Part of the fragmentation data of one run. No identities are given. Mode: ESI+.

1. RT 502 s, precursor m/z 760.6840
mass/charge	423.3439	195.1370	338.3426	255.1561	424.3444	339.3481	601.4680	199.0987	256.1645	181.0841	119.0877	237.1474	195.1057	322.3245	593.4170	191.1441	196.1411	88.0468	193.1532	647.4913	335.2206	421.3427
Relative	999	465	450	384	251	138	90	88	74	59	55	55	54	52	48	47	47	46	46	46	43	43

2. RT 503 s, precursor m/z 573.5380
mass/charge	573.5336	500.4397	571.4035	501.4417	123.1155	571.1245	502.4591	571.5249	231.1909	513.3466	514.3502	405.3122	109.1083	290.1810	153.0583	157.0255	457.3536	480.4250	480.3790	391.3152	453.3478	390.1179
Relative	999	247	201	118	116	96	71	38	31	31	31	29	28	28	26	25	24	23	22	21	21	20

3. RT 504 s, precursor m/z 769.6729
mass/charge	769.6788	179.0029	195.0001	228.9990	197.0108	249.0826	164.9843	180.9782	213.0059	214.9862	449.3006	767.1208	435.2883	419.2654	179.9964	246.9992	281.0977	195.9929	268.0905	267.0898	216.0237	237.0340
Relative	999	375	178	121	91	82	80	79	71	63	54	47	46	44	44	39	38	37	36	35	34	33

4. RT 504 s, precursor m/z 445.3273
mass/charge	445.3315	359.0312	443.3786	429.0863	316.2120	222.0823	165.1544	235.1759	215.1819	142.0107	209.0070	175.0387	151.1424	189.1586	341.0271	195.0223	268.9776	281.1793	179.1458	193.1908	381.3467	443.1901
Relative	999	437	434	306	300	254	236	236	231	213	205	195	193	190	190	182	177	177	172	172	159	151

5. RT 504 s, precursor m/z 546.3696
mass/charge	487.3273	375.2044	319.1428	263.0815	431.2639	488.3307	432.2702	376.2112	509.3135	320.1472	543.3548	489.2983	321.2362	487.2344	123.1143	283.2623	489.3358	100.1223	225.0596	228.9936	473.4211	109.1002
Relative	999	700	423	392	373	291	249	209	152	128	65	59	58	49	48	47	43	41	39	39	39	38

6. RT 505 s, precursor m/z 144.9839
mass/charge	144.9812	121.9661	103.9567	118.9664	122.9668	131.9552	123.1323
Relative	999	651	294	83	79	71	32

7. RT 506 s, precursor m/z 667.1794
mass/charge	429.0901	355.0696	430.0881	341.0225	431.0876	359.0307	239.0965	281.0499	149.0437	221.0816	266.9985	360.0269	207.0356	285.0080	342.0228	400.9861	343.0153	324.9899	356.0745	361.0269	296.1031	147.0671
Relative	999	547	488	438	378	280	173	171	158	148	143	130	123	108	99	99	88	87	86	75	72	69

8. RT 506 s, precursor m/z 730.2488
mass/charge	429.0790	430.0849	583.0026	457.2929	445.1141	149.0513	267.0033	727.4439	372.1030	207.0302	215.1208	355.0675	90.0607	401.9773	375.1849	359.0304	307.2304	446.0811	728.5933	342.0363	362.1702	505.3498
Relative	999	732	515	495	490	464	464	464	449	429	429	419	414	409	394	374	363	363	358	353	338	333

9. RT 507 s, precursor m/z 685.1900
mass/charge	371.0991	445.1140	223.0640	355.0657	446.1452	429.0877	285.0076	341.0241	373.0985	266.9968	447.1122	225.0620	342.0156	430.0882	268.9872	297.0785	359.0314	651.1429	265.0182	431.0710	359.0833	281.0549
Relative	999	990	760	756	470	439	346	343	302	298	284	279	279	268	253	239	223	211	200	185	178	169

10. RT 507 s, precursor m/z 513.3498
mass/charge	513.3561	345.1646	511.3433	458.2865	402.2210	457.2799	510.3301	121.0010	344.1810	165.1677	201.0568	401.2281	496.4196	307.1885	245.1899	457.3047	419.2377	225.0547	183.1782	459.2999	137.0922	123.1178
Relative	999	948	917	547	393	383	380	361	358	355	327	320	320	317	292	292	289	283	261	261	258	242

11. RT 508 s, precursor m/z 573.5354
mass/charge	573.5302	500.4440	123.1150	541.4103	283.1503	502.4579	177.0881	434.3969	513.3630	501.4486	227.1256	80.9739	207.0999	307.1125	259.0702	534.3900	571.3914	323.2741	535.3566	514.3502	259.0965	482.4216
Relative	999	249	153	109	103	80	78	77	65	63	58	53	52	50	47	44	43	42	42	41	40	40

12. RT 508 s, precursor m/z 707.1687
mass/charge	707.1581	502.1776	705.4916	357.0744	392.2547	81.0333	203.1013	402.1964	175.1268	678.3372	206.1043	361.0234	448.1117	363.0201	423.3565	451.0883	224.0410	341.0421	355.2861	268.0010	447.1206	633.2946
Relative	999	142	133	106	106	105	92	89	88	81	78	74	73	71	70	70	68	68	65	61	60	59

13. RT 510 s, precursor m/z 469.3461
mass/charge	469.3451	301.1552	302.1619	245.0966	369.2618	467.3517	112.1180	302.3034	452.3272	247.1018	221.2215	225.2563	121.0818	246.1109	466.4355	130.0960	246.2012	429.3573	283.1461	139.0755	246.0906	193.1076
Relative	999	916	335	235	60	60	57	53	49	46	45	45	45	45	44	39	39	39	38	37	36	35

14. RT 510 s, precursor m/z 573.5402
mass/charge	500.4482	123.1160	502.4613	501.4505	101.0713	461.2436	179.0909	406.3395	320.2641	251.2379	401.2265	303.1882	498.4282	241.2216	557.3575	277.0601	283.1920	247.2489	222.1555	497.3210	250.2642	283.1481
Relative	999	841	554	417	178	178	176	174	167	161	161	157	155	152	143	138	138	137	135	135	133	133

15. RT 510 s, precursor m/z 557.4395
mass/charge	525.4164	163.0738	557.4387	486.4267	449.3708	315.1796	239.1285	521.4416	443.2279	519.4288	555.4158	133.1033	208.0888	555.3447	195.0993	164.0832	141.0599	173.0625	526.4233	515.3610	413.2411	345.1761
Relative	999	880	761	574	510	413	408	357	338	321	299	267	243	221	199	195	187	187	187	185	182	175

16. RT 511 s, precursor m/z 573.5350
mass/charge	573.5336	500.4458	513.3559	501.4475	571.5131	401.2263	434.3909	345.1625	571.3905	457.2763	503.4634	123.1172	109.1049	93.0678	476.4301	571.1192	509.2814	502.4686	213.1520	137.0904	437.4158	207.0943
Relative	999	235	115	112	68	64	61	59	56	55	54	53	50	50	46	45	44	43	40	38	38	37

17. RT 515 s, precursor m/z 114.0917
mass/charge	114.0908	97.0301
Relative	999	55

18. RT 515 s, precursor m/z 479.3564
mass/charge	479.3548	221.1357	239.1453	293.1507	183.0802	477.3863	477.3485	241.2192	240.1483	83.0485	389.3372	195.1001	222.1308	143.1000	440.3460	311.1621	444.2921	354.2506	312.1983	352.1519	165.0704	222.1619
Relative	999	393	353	184	81	67	62	54	51	45	40	38	38	34	34	33	31	31	31	30	30	30

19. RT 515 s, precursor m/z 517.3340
mass/charge	517.3317	515.4514	515.3783	446.3964	477.3404	244.1858	471.4008	473.4062	462.3372	456.3614	175.0233	109.1041	498.3940	211.9598	207.0318	306.2413	459.2953	299.2766	514.3272	458.2862	381.3259	238.9534
Relative	999	93	59	58	49	45	44	44	44	43	42	41	39	36	34	34	34	34	33	33	31	30

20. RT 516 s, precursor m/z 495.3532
mass/charge	237.1296	309.1492	327.1664	238.1266	109.1008	224.0978	410.3788	119.0841	239.1280	187.1908	475.3915	495.3491	475.4341	208.1779	310.1546	493.2440	96.0906	459.8092	222.1136	327.2512	247.2505	455.3076
Relative	999	936	448	401	306	284	270	265	259	254	254	248	237	232	227	213	205	197	191	191	188	188

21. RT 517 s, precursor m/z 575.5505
mass/charge	575.5490	573.5339	500.4443	535.3258	503.4594	513.3499	502.4584	123.1135	573.4031	536.3312	514.3405	501.4383	319.2267	573.4691	236.1272	401.2220	457.2832	435.4067	573.3412	537.3268	346.1650	217.9708
Relative	999	506	114	112	93	93	74	71	68	67	62	58	55	53	45	44	43	37	34	34	32	31

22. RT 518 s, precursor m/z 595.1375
mass/charge	299.0620	355.0672	281.0507	356.0692	297.0812	223.0619	298.0800	371.0998	300.0603	301.0583	207.0340	225.0396	265.0205	285.0104	358.0628	282.0525	283.0240	266.9973	373.0728	250.9766	357.0675	224.0682
Relative	999	864	642	518	462	420	281	268	255	251	182	160	147	145	140	122	116	91	84	82	79	79

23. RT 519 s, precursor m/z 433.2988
mass/charge	433.2965	163.1532	431.3683	194.9956	178.9994	267.0846	415.3959	164.9832	197.0068	214.9817	395.3723	147.1140	281.1017	180.0038	248.0061	93.0697	198.9897	317.2070	307.2017	149.0227	431.4522	205.1629
Relative	999	413	327	318	288	283	219	214	210	192	168	164	164	156	154	141	141	141	140	138	138	132

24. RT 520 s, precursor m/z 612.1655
mass/charge	297.0810	355.0705	299.0603	298.0828	300.0623	225.0448	223.0625	356.0669	281.0496	357.0670	373.0810	207.0284	266.9985	371.1063	372.0988	301.0579	282.0506	226.0443	285.0063	612.1660	375.0679	570.3334
Relative	999	879	601	451	422	397	332	327	310	284	280	257	212	198	177	157	141	140	125	103	88	85

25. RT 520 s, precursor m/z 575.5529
mass/charge	575.5490	573.5326	502.4612	503.4700	251.0430	363.1747	419.2348	517.3430	123.1163	563.0686	475.2929	474.9948	500.4506	518.3519	364.1743	341.0176	124.1203	516.3301	125.0845	437.4101	262.0298	98.0632
Relative	999	327	120	91	82	76	76	76	68	65	58	57	49	43	41	32	31	31	28	28	28	27

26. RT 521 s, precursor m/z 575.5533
mass/charge	575.5472	573.5269	502.4583	503.4672	557.4575	363.1651	123.1180	434.4082	436.4083	500.4426	251.0457	517.3303	563.0682	501.4545	474.4549	537.3879	484.4489	252.0445	320.2250	572.5373	195.0025	539.4377
Relative	999	231	125	78	75	71	70	55	53	53	47	38	34	31	30	28	27	26	26	26	25	25

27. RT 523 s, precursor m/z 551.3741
mass/charge	551.3701	313.1781	535.4395	311.1611	497.2699	549.4106	171.1126	314.1817	101.0694	249.1344	257.2114	548.5084	369.1865	123.1199	256.0187	531.4062	342.7690	508.3862	339.1603	268.0993	329.1000	536.4380
Relative	999	230	210	167	155	147	139	116	112	108	105	98	97	94	92	88	86	86	85	83	80	79

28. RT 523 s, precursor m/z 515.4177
mass/charge	120.9945	497.4011	207.2076	500.4109	513.3573	499.4185	151.1440	137.1311	463.2482	239.1527	513.3150	154.1660	436.3529	470.4300	121.0192	343.2931	268.2597	257.1622	305.2462	291.2708	513.4455	229.1434
Relative	999	788	750	741	638	619	516	492	469	455	422	394	394	356	352	352	342	338	338	333	328	324

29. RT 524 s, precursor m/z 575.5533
mass/charge	575.5507	573.5395	502.4637	123.1181	500.4472	529.3889	475.4573	573.4073	298.0792	365.2012	503.4753	436.4203	456.4537	249.2549	193.0982	363.1993	501.4542	120.9957	530.4205	183.2079	517.2864	195.0770
Relative	999	165	128	84	77	48	44	35	34	32	32	32	29	29	29	29	29	28	28	28	28	27

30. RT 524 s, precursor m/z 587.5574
mass/charge	587.5527	585.3766	514.4575	448.4084	451.3816	585.6334	263.2372	113.0743	472.3163	386.3844	219.1789	243.2093	585.1240	124.0883	383.3295	516.4723	528.4229	217.1572	521.4411	329.1908	373.1847	419.2413
Relative	999	765	253	163	124	102	92	91	90	85	84	83	81	78	74	74	74	71	71	70	70	67

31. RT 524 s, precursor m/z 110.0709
mass/charge	110.0675	93.0448
Relative	999	181

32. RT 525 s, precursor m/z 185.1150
mass/charge	185.1143	158.1008	161.9646	117.9809	158.1146	99.9611	127.9773	143.9519	116.9690	86.0600	169.0740	180.0918
Relative	999	718	718	696	651	584	577	562	540	496	385	148

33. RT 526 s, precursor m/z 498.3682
mass/charge	215.0818	271.1452	439.3350	159.0197	440.3357	216.0800	160.0234	256.1090	272.1532	498.3706
Relative	999	559	443	384	151	89	59	51	48	41

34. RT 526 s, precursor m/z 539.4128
mass/charge	282.2778	539.4093	537.5373	101.0711	283.2801	299.3082	537.4444	281.2971	429.2492	537.3787	479.3681	288.0165	367.3158	329.1594	373.2209	97.1022	215.1077	132.0703	361.0052	312.1689	101.1047	222.9653
Relative	999	898	581	535	189	189	161	151	148	125	65	62	59	49	49	48	48	47	46	45	43	42

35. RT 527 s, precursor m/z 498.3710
mass/charge	215.0827	271.1483	439.3336	159.0213	440.3334	216.0855	383.2751	272.1491	441.3453	121.0124	453.3454	85.1042	475.3970	256.1111
Relative	999	488	473	449	111	93	65	51	49	45	39	36	35	32

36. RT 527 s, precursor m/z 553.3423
mass/charge	497.2790	498.2845	537.4537	551.3698	355.2856	257.2119	551.6250	296.2569	538.3079	550.6291	553.3466	538.4489	441.2194	551.3247	535.4311	299.2517	308.2507	551.5171	355.4201	550.4351	311.1776	540.3171
Relative	999	186	133	129	123	101	100	94	91	88	70	59	50	48	48	40	36	35	34	33	30	30

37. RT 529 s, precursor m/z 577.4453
mass/charge	577.4471	575.5529	502.4600	321.2435	574.5318	123.1196	475.3040	251.0458	403.2388	150.0756	446.3795	307.1224	476.3055	245.0585	312.1042	187.1369	520.3483	141.1027	355.0667	559.4605	177.1658	504.4497
Relative	999	705	210	131	113	113	111	88	77	73	70	65	64	60	58	58	58	57	56	56	55	55

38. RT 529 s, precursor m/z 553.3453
mass/charge	537.4453	355.2866	550.6260	497.2756	257.2083	498.2859	551.6356	313.1793	268.1967	538.4415	303.3270	259.1792	551.3805	141.0767	241.1595	183.1693	237.1314	324.2532	457.3971	295.2271	135.1244	185.1136
Relative	999	737	668	558	536	472	472	400	348	328	292	287	287	268	251	248	240	235	235	232	229	221

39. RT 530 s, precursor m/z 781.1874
mass/charge	781.1891	371.0984	372.1073	225.0429	355.0679	373.0999	446.1223	778.2435	359.0338	447.1183	270.9731	300.0720	445.1166	283.0518	267.9941	779.2207	299.0551	342.0143	429.0880	448.1108	778.0364	297.0861
Relative	999	135	113	101	82	75	66	63	56	52	52	51	51	50	46	45	42	39	37	36	35	35

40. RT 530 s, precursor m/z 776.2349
mass/charge	371.1014	355.0690	223.0652	281.0510	267.0003	299.0602	356.0719	285.0082	445.1191	446.1152	341.0159	773.6947	357.0690	429.0909	372.1024	772.6658	373.1053	519.1378	149.0441	504.1051	282.0501	389.1163
Relative	999	639	380	349	348	330	315	282	280	265	260	199	168	161	148	145	134	125	120	119	110	110

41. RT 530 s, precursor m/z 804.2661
mass/charge	371.1078	565.0502	197.9779	503.1224	355.0709	310.0917	217.1921	220.0963	429.0894	550.3163	258.9750	341.0180	801.5190	438.3819	488.9706	563.0693	738.4689	475.0016	533.3978	274.9987	718.9601	801.1586
Relative	999	850	826	771	739	716	685	622	566	558	551	551	551	527	527	503	488	472	472	456	448	448

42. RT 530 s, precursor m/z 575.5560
mass/charge	575.5524	573.5361	502.4580	500.4437	573.3501	123.1155	101.0750	573.4423	223.0615	257.2115	185.1873	175.1437	249.2585	347.2199	538.3645	485.4490	482.4366	500.3385	196.1313	572.4685	180.1030	234.1920
Relative	999	236	221	150	144	127	94	91	89	84	80	72	70	69	68	67	67	66	65	63	62	57

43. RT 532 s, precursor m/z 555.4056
mass/charge	555.4038	553.3907	509.3833	257.2071	510.3836	517.4147	279.0555	416.3537	95.0687	335.1449	371.1325	299.0585	324.1587	266.2880	309.3014	282.2784	115.0742	447.2345	486.4216	537.5018	274.2148	281.2437
Relative	999	114	69	65	52	44	41	41	39	38	34	33	31	31	30	29	28	28	27	27	26	26

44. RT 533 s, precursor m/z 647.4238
mass/charge	647.4222	645.3723	645.6128	644.4989	423.1680	368.1077	233.0350	413.2294	124.0960	153.1267	101.0732	537.3072	263.1651	290.1037	323.3020	237.1152	183.1969	283.1885	291.0833	357.1654	380.3005	419.3489
Relative	999	449	196	175	166	136	118	113	109	109	105	102	97	97	93	91	81	81	81	80	80	80

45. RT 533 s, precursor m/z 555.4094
mass/charge	553.3895	555.4036	385.2056	386.1961	112.1191	359.0207	207.0265	371.1562	123.1131	336.3286	552.5034	519.4477	299.2104	197.1715	95.0864	553.4709	552.3721	265.2579	273.1950	280.2560	265.0141	354.2748
Relative	999	845	213	199	187	172	162	160	142	139	139	137	135	131	127	125	117	113	113	111	94	94

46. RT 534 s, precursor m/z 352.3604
mass/charge	352.3589	99.0768	350.3350	311.3387	141.1220	289.2998	257.2242	292.1565	133.1016
Relative	999	98	94	93	90	89	87	74	70

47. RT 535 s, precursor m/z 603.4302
mass/charge	603.4298	601.4866	601.5690	313.2382	207.0977	177.0870	345.2079	283.1487	259.2209	179.0015	284.1506	196.9805	569.4330	104.9983	127.0389	359.1956	583.5303	213.0020	214.9840	363.1709	475.2899	113.1014
Relative	999	683	611	540	524	486	464	342	330	216	208	203	192	184	178	165	158	155	150	134	132	131

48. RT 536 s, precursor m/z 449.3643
mass/charge	449.3637	429.0869	337.2344	95.0863	447.3853	329.3329	168.1094	430.3495	373.3391	411.3561	392.3888	267.2783	366.1425	209.1608	433.3460	221.2342	430.4105	415.3872	309.3184	415.4318	301.2834	446.7976
Relative	999	226	205	176	167	160	156	151	149	146	137	126	126	119	119	116	114	112	107	98	93	93

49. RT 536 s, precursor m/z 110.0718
mass/charge	110.0696	109.0719
Relative	999	157

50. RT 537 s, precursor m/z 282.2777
mass/charge	128.1090	239.1077	97.1158	215.1121	263.2359	189.1347	280.2709	280.2425	265.2486	147.0869	97.0910	112.1196	223.2788	98.8516	267.1147
Relative	999	922	823	801	801	747	714	703	692	626	604	582	549	450	406

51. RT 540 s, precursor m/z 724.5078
mass/charge	724.5132	679.4513	567.3196	623.3910	680.4486	511.2617	383.1402	661.4448	493.2513	214.1651	549.3196	97.1035	129.0741	568.3367	663.4542	455.2007	190.1090	163.0554	308.1138	383.2157	191.1317	327.0901
Relative	999	467	362	343	251	228	221	205	142	123	114	109	108	102	98	94	89	87	84	81	80	80

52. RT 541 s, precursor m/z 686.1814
mass/charge	355.0695	686.1823	281.0492	371.0996	372.1071	223.0645	267.0013	299.0624	285.0048	297.0835	356.0669	225.0448	341.0158	429.0858	373.1002	207.0319	250.9621	283.0485	282.0512	374.1053	357.0660	342.0141
Relative	999	759	604	579	406	403	401	331	246	214	190	189	171	170	167	136	122	112	111	111	94	93

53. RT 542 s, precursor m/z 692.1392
mass/charge	692.1379	689.1775	690.1765	356.0696	300.0926	372.1161	161.0901	343.0116	267.0023	631.5139	371.1493	137.0588	357.0476	270.9717	689.4942	690.4960	690.4515	355.0815	221.1444	555.3809	451.2299	563.3615
Relative	999	72	63	50	46	46	42	41	38	37	35	32	31	31	31	30	29	28	27	27	26	26

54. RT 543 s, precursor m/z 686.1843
mass/charge	355.0686	686.1814	371.1005	281.0508	297.0851	299.0611	356.0693	266.9995	223.0623	207.0318	341.0216	373.0840	285.0121	372.1027	429.0867	357.0709	300.0632	224.0664	225.0544	374.0919	208.0362	282.0450
Relative	999	635	624	608	438	430	392	371	349	327	277	215	208	197	196	162	161	146	138	127	104	102

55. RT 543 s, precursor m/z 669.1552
mass/charge	355.0686	371.1005	356.0693	281.0510	299.0632	372.0996	297.0810	266.9976	357.0707	429.0925	430.0914	282.0508	285.0085	373.0962	301.0531	223.0653	300.0658	225.0412	287.0076	221.0832	374.0841	125.0811
Relative	999	531	407	387	282	258	255	241	237	176	136	127	120	109	101	95	92	77	76	70	69	67

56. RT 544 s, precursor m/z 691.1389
mass/charge	691.1400	223.0625	688.4565	689.1844	688.1939	448.2892	97.0626	329.1812	358.0608	534.4056	615.3483	355.0740	298.0822	463.2989	209.0255	307.1105	285.0249	297.0934	485.5153	285.0469	590.4063	653.0054
Relative	999	151	86	73	72	68	63	59	58	55	53	52	49	46	45	44	43	42	42	40	39	38

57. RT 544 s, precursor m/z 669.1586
mass/charge	355.0673	371.1002	299.0620	372.1053	223.0652	297.0839	373.0759	267.0031	285.0079	357.0623	224.0675	124.0877	227.0282	356.0705	430.0950	281.0539	381.2547	666.5816	359.0596	445.1325	339.0327	341.0198
Relative	999	634	353	277	275	270	248	212	206	172	162	143	138	138	138	126	121	120	116	111	110	109

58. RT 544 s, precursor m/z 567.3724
mass/charge	567.3653	565.5605	282.2777	310.3142	299.3049	327.3351	311.3187	281.2988	124.0875	253.2601	309.3250	284.2820	565.3767	195.1344	255.2280	215.1779	312.3071	564.5095	258.2011	514.4130	565.4163	282.1133
Relative	999	746	483	288	206	171	147	132	128	123	123	105	103	100	100	94	93	91	84	83	83	82

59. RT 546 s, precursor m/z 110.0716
mass/charge	110.0702	109.0744	110.0945	109.9996	109.9562
Relative	999	181	122	50	41

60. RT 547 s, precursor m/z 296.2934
mass/charge	296.2922	97.1021	264.2275	139.1532	173.1322	277.2175	112.1181	254.2795	90.9771
Relative	999	486	376	303	226	203	193	176	123

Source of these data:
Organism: Homo sapiens
MS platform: maXis
Study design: Saliva from children with severe dental caries and caries-free children was profiled by untargeted LC-MS/MS to check whether small-molecule profiles differ with oral health status. The results were compared with biosynthetic gene clusters predicted from oral metagenomes.
Material: saliva
Dentition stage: Mixed
Extract: methanol-water (4:1)
Method: C18 reverse phase, ESI positive, maXis
Clinical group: healthy, caries free
Project: Children Saliva
